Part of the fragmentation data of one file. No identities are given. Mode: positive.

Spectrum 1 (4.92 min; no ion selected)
185.0 (38) / 196.7 (38) / 197.2 (38) / 204.3 (50) / 204.9 (38) / 223.8 (38) / 230.1 (38) / 233.0 (38) / 233.8 (38) / 235.5 (50) / 246.0 (50) / 248.0 (38) / 253.9 (38) / 258.1 (38) / 262.0 (100) / 262.2 (88) / 262.9 (38) / 273.6 (38) / 277.8 (38) / 278.2 (38) / 280.1 (62) / 290.7 (38) / 291.3 (50) / 292.0 (38) / 327.1 (50) / 328.2 (75) / 338.6 (38) / 354.2 (38)

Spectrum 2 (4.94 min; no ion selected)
187.9 (29) / 200.1 (43) / 203.4 (57) / 203.9 (29) / 205.0 (29) / 213.1 (43) / 214.0 (43) / 214.2 (43) / 217.4 (29) / 222.9 (29) / 228.4 (57) / 230.1 (43) / 230.4 (71) / 236.0 (43) / 244.5 (43) / 260.3 (43) / 261.4 (43) / 262.0 (100) / 262.2 (86) / 278.2 (43) / 280.1 (43) / 280.3 (57) / 287.0 (43) / 292.2 (43) / 292.6 (43) / 307.1 (43) / 362.7 (43) / 415.2 (43)

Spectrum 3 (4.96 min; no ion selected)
185.1 (12) / 190.1 (29) / 190.3 (12) / 193.0 (18) / 194.3 (24) / 194.9 (12) / 195.4 (18) / 201.1 (12) / 202.0 (18) / 204.0 (12) / 204.3 (12) / 205.1 (12) / 214.0 (18) / 215.4 (12) / 219.4 (12) / 230.1 (47) / 230.4 (18) / 245.4 (18) / 259.8 (24) / 262.1 (100) / 279.1 (24) / 279.9 (35) / 280.4 (24) / 290.8 (18) / 305.0 (18) / 344.4 (18) / 361.9 (18) / 409.8 (18)

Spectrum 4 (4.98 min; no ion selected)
187.3 (25) / 193.8 (50) / 195.1 (38) / 204.1 (38) / 205.3 (38) / 228.4 (50) / 230.0 (38) / 230.3 (75) / 230.6 (75) / 231.1 (38) / 237.0 (38) / 244.1 (38) / 259.9 (50) / 260.3 (38) / 261.3 (38) / 261.8 (50) / 262.0 (100) / 262.3 (62) / 262.6 (50) / 279.9 (62) / 280.3 (38) / 286.9 (50) / 287.9 (38) / 293.0 (38) / 296.7 (38) / 309.4 (38) / 360.1 (88) / 391.3 (38)

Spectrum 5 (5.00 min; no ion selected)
186.5 (15) / 190.2 (15) / 191.2 (15) / 194.8 (23) / 202.0 (23) / 202.6 (23) / 204.1 (15) / 205.2 (31) / 212.8 (15) / 213.3 (46) / 221.7 (15) / 227.3 (31) / 228.8 (15) / 230.0 (38) / 230.4 (100) / 230.6 (38) / 231.0 (15) / 231.3 (15) / 231.6 (15) / 260.0 (23) / 262.0 (62) / 262.3 (23) / 262.5 (46) / 263.2 (23) / 278.1 (38) / 279.3 (23) / 344.2 (46) / 359.9 (23)

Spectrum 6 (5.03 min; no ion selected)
190.2 (18) / 194.0 (18) / 199.5 (18) / 201.2 (45) / 212.9 (27) / 213.1 (27) / 213.8 (27) / 217.3 (27) / 219.3 (27) / 223.0 (27) / 229.3 (27) / 229.7 (27) / 230.2 (100) / 230.5 (64) / 241.0 (27) / 243.3 (27) / 244.2 (36) / 259.1 (36) / 261.9 (36) / 262.1 (64) / 278.2 (36) / 280.2 (45) / 299.3 (36) / 326.0 (36) / 339.0 (27) / 352.0 (27) / 396.1 (27) / 418.9 (27)

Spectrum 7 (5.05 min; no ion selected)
186.9 (20) / 187.3 (20) / 193.2 (20) / 194.0 (20) / 195.0 (30) / 199.4 (20) / 202.1 (60) / 204.5 (40) / 213.3 (40) / 222.8 (20) / 228.0 (20) / 228.8 (20) / 229.8 (30) / 230.0 (80) / 230.2 (90) / 230.5 (100) / 244.1 (30) / 248.4 (30) / 254.4 (30) / 260.5 (30) / 261.8 (40) / 262.1 (90) / 262.3 (80) / 263.2 (40) / 277.8 (30) / 280.2 (80) / 326.2 (30) / 388.8 (30)

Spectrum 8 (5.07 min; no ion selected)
189.9 (12) / 193.0 (12) / 195.7 (12) / 198.9 (12) / 203.9 (18) / 204.2 (12) / 212.8 (18) / 213.0 (18) / 230.2 (100) / 230.4 (71) / 230.7 (47) / 231.8 (24) / 241.1 (18) / 243.8 (18) / 244.2 (18) / 246.1 (18) / 257.0 (18) / 260.1 (18) / 260.3 (24) / 262.1 (18) / 262.3 (29) / 270.5 (18) / 278.0 (29) / 278.4 (18) / 280.2 (18) / 332.0 (18) / 349.0 (18) / 357.4 (18)

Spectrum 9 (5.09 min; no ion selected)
187.1 (17) / 190.3 (50) / 193.2 (25) / 202.9 (17) / 203.4 (17) / 210.1 (17) / 213.0 (33) / 214.1 (25) / 214.3 (17) / 228.4 (25) / 228.7 (17) / 229.9 (50) / 230.3 (100) / 230.5 (58) / 230.9 (17) / 231.3 (42) / 233.8 (17) / 237.3 (17) / 242.1 (42) / 244.2 (25) / 248.0 (25) / 248.3 (58) / 260.0 (25) / 260.3 (42) / 262.1 (50) / 262.5 (25) / 272.8 (25) / 278.3 (25)

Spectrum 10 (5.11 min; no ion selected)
186.5 (17) / 190.0 (17) / 190.1 (25) / 190.4 (25) / 199.6 (25) / 204.2 (17) / 204.9 (25) / 213.0 (17) / 223.3 (17) / 229.2 (17) / 230.1 (83) / 230.3 (100) / 230.6 (58) / 231.0 (25) / 231.4 (25) / 239.0 (17) / 248.2 (33) / 260.0 (25) / 260.4 (17) / 262.0 (17) / 262.2 (17) / 271.8 (17) / 274.0 (17) / 278.2 (33) / 278.4 (33) / 291.6 (17) / 328.0 (25) / 386.5 (33)

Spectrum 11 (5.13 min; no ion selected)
190.2 (33) / 193.8 (22) / 195.3 (22) / 204.0 (33) / 204.3 (22) / 205.1 (22) / 212.9 (22) / 213.1 (22) / 213.3 (22) / 214.2 (22) / 214.4 (22) / 217.2 (22) / 222.5 (33) / 228.4 (22) / 229.9 (22) / 230.1 (89) / 230.3 (89) / 230.4 (100) / 231.2 (56) / 241.0 (22) / 246.2 (22) / 251.9 (22) / 252.4 (33) / 260.2 (22) / 260.5 (22) / 262.0 (56) / 279.2 (56) / 327.3 (33)

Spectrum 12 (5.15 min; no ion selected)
190.3 (15) / 193.4 (10) / 194.5 (15) / 196.4 (10) / 200.3 (15) / 202.0 (10) / 204.5 (20) / 204.9 (10) / 205.2 (15) / 213.2 (35) / 228.2 (10) / 229.6 (10) / 230.0 (55) / 230.2 (100) / 230.4 (65) / 231.2 (15) / 232.0 (10) / 233.4 (10) / 260.2 (20) / 261.8 (15) / 261.9 (15) / 262.3 (25) / 278.4 (20) / 279.8 (20) / 280.1 (15) / 328.2 (15) / 338.2 (15) / 407.9 (15)

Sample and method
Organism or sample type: Homo sapiens
Mass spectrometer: ABI Sciex 5500 QTrap
Material: breast cancer cells
Strain: BT-474
Dose: 50 nM
Time: 24 h
Medium: RPMI-1640 with 10% dialyzed FBS
Method: HILIC, ZIC-HILIC, triple-quadrupole precursor ion scan m/z 85
Study: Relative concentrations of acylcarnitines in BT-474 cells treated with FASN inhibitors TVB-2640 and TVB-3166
